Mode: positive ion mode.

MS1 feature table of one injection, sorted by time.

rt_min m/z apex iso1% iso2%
4.71 118.964 1.1e1 - -
4.71 127.968 7.1e0 - -
4.73 119.960 2.1e1 - -
4.73 153.965 2.1e1 - -
4.73 114.019 5.5e0 - -
4.74 124.962 2.0e1 - -
4.74 183.967 8.2e0 - -
4.76 300.871 2.2e1 - -
4.76 113.017 1.7e1 - -
4.76 339.828 9.1e0 - -
4.76 187.923 7.1e0 - -
4.78 236.947 1.2e1 - -
4.78 135.975 1.1e1 - -
4.80 147.949 1.6e1 - -
4.80 112.957 6.1e0 - -
4.86 772.099 2.5e1 - -
4.86 750.105 2.5e1 - -
4.86 724.071 2.0e1 - -
4.93 111.520 2.8e1 - -
4.93 235.970 2.1e1 - -
4.93 113.017 1.9e1 - -
4.97 126.972 1.8e1 - -
5.00 112.518 1.9e1 - -
5.02 142.960 1.3e1 - -
5.02 163.975 8.5e0 - -
5.03 288.844 1.3e1 - -
5.05 124.963 1.6e1 - -
5.07 109.972 2.4e1 - -
5.07 102.509 2.2e1 - -
5.07 110.983 1.8e1 - -
5.07 306.871 1.5e1 - -
5.07 384.833 8.1e0 - -
5.07 244.895 7.1e0 - -
5.07 108.912 4.2e0 - -
5.08 397.018 1.6e1 - -
5.08 256.869 1.2e1 - -
5.08 382.848 1.1e1 - -
5.08 439.774 1.1e1 - -
5.08 165.987 9.1e0 - -
5.08 202.430 6.1e0 - -
5.10 114.955 2.3e1 - -
5.10 102.009 1.1e1 - -
5.10 250.867 1.0e1 - -
5.10 400.753 7.1e0 - -
5.12 287.849 1.0e1 - -
5.12 100.565 6.1e0 - -
5.12 690.574 5.1e0 - -
5.14 442.772 1.3e1 - -
5.14 297.081 9.1e0 - -
5.15 100.871 7.1e0 - -
5.15 106.964 3.0e0 - -
5.17 130.014 9.1e0 - -
5.17 133.934 5.1e0 - -
5.17 521.729 4.1e0 - -
5.19 126.973 2.0e1 - -
5.19 130.970 1.0e1 - -
5.19 111.976 8.1e0 - -
5.19 187.925 6.1e0 - -
5.22 119.962 1.8e1 - -
5.22 439.780 1.6e1 - -
5.22 109.517 7.6e0 - -
5.22 149.025 6.5e0 - -
5.22 137.063 4.1e0 - -
5.24 298.865 2.1e1 - -
5.24 259.854 1.6e1 - -
5.24 116.973 1.6e1 - -
5.24 103.964 1.5e1 - -
5.24 156.973 1.3e1 - -
5.24 294.867 8.1e0 - -
5.25 445.772 1.2e1 - -
5.25 102.968 1.1e1 - -
5.25 183.965 1.1e1 - -
5.25 101.060 6.9e0 - -
5.25 166.961 6.1e0 - -
5.25 119.012 5.1e0 - -
5.27 153.961 2.6e1 - -
5.27 156.083 1.4e1 - -
5.27 118.967 1.3e1 - -
5.27 443.759 9.1e0 - -
5.27 100.247 7.0e0 - -
5.27 100.058 6.1e0 - -
5.27 100.223 6.1e0 - -
5.27 428.836 5.1e0 - -
5.27 174.961 4.4e0 - -
5.29 153.129 6.1e0 - -
5.31 266.894 1.5e1 - -
5.31 102.013 1.3e1 - -
5.31 121.955 6.1e0 - -
5.32 135.972 1.8e1 - -
5.32 295.896 1.2e1 - -
5.34 839.330 2.7e1 - -
5.34 110.952 8.1e0 - -
5.36 110.980 2.4e1 - -
5.36 195.919 1.2e1 - -
5.36 100.131 1.0e1 - -
5.36 135.931 7.1e0 - -
5.37 304.867 2.0e1 - -
5.37 113.941 1.7e1 - -
5.37 255.856 1.1e1 - -
5.39 293.886 1.3e1 - -
